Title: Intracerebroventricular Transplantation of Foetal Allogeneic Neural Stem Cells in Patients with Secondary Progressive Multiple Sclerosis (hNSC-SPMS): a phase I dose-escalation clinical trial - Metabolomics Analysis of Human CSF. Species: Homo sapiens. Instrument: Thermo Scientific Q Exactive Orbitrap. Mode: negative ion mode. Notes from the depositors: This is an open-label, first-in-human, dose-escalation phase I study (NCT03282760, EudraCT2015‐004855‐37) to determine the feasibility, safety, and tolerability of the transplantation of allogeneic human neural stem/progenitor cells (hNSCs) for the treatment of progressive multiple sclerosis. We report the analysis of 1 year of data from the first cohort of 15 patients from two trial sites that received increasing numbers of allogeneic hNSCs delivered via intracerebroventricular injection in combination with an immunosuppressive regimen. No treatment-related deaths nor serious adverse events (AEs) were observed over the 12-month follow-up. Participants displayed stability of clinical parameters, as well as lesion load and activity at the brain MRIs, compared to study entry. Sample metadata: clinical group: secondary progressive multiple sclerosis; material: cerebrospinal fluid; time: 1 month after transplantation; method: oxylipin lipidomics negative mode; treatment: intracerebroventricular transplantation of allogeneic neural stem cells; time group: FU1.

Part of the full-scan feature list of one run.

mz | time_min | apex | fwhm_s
241.2169 | 4.04 | 2.0e4 | 20
107.0237 | 4.04 | 2.0e4 | 21
124.0504 | 4.04 | 1.9e4 | 21
238.6714 | 4.05 | 2.4e4 | 4
481.3646 | 4.06 | 2.7e4 | 1
127.0382 | 4.06 | 2.4e4 | 6
256.2361 | 4.06 | 2.0e4 | 20
391.2843 | 4.06 | 2.0e4 | 1
239.1650 | 4.06 | 1.9e4 | 9
495.0488 | 4.06 | 2.5e5 | 2
450.0431 | 4.06 | 5.2e4 | 3
451.0403 | 4.06 | 4.0e4 | 4
428.3014 | 4.06 | 3.9e4 | 12
485.0195 | 4.06 | 3.7e4 | 3
487.0176 | 4.06 | 2.6e4 | 1
423.1930 | 4.06 | 1.9e4 | 19
393.1047 | 4.07 | 2.4e4 | 4
385.0814 | 4.07 | 2.0e4 | 2
541.0369 | 4.07 | 2.0e4 | 3
277.1809 | 4.09 | 5.2e4 | 2
315.1811 | 4.09 | 5.0e4 | 3
215.1648 | 4.10 | 9.0e4 | 5
371.2441 | 4.10 | 4.8e4 | 3
365.0346 | 4.10 | 2.2e4 | 3
428.0501 | 4.10 | 2.0e4 | 3
249.1532 | 4.10 | 1.9e4 | 2
425.0535 | 4.11 | 1.2e5 | 4
569.1714 | 4.11 | 7.1e4 | 2
209.0123 | 4.11 | 6.7e4 | 2
323.1474 | 4.11 | 4.0e4 | 3
374.0451 | 4.11 | 1.6e5 | 2
255.1602 | 4.11 | 1.4e5 | 3
419.0509 | 4.11 | 1.3e5 | 3
301.0058 | 4.11 | 1.1e5 | 4
375.0417 | 4.11 | 8.9e4 | 3
283.1917 | 4.11 | 4.2e4 | 4
431.0327 | 4.12 | 2.7e5 | 4
285.2072 | 4.12 | 1.4e5 | 3
747.3757 | 4.12 | 1.1e5 | 3
315.0216 | 4.12 | 7.6e4 | 3
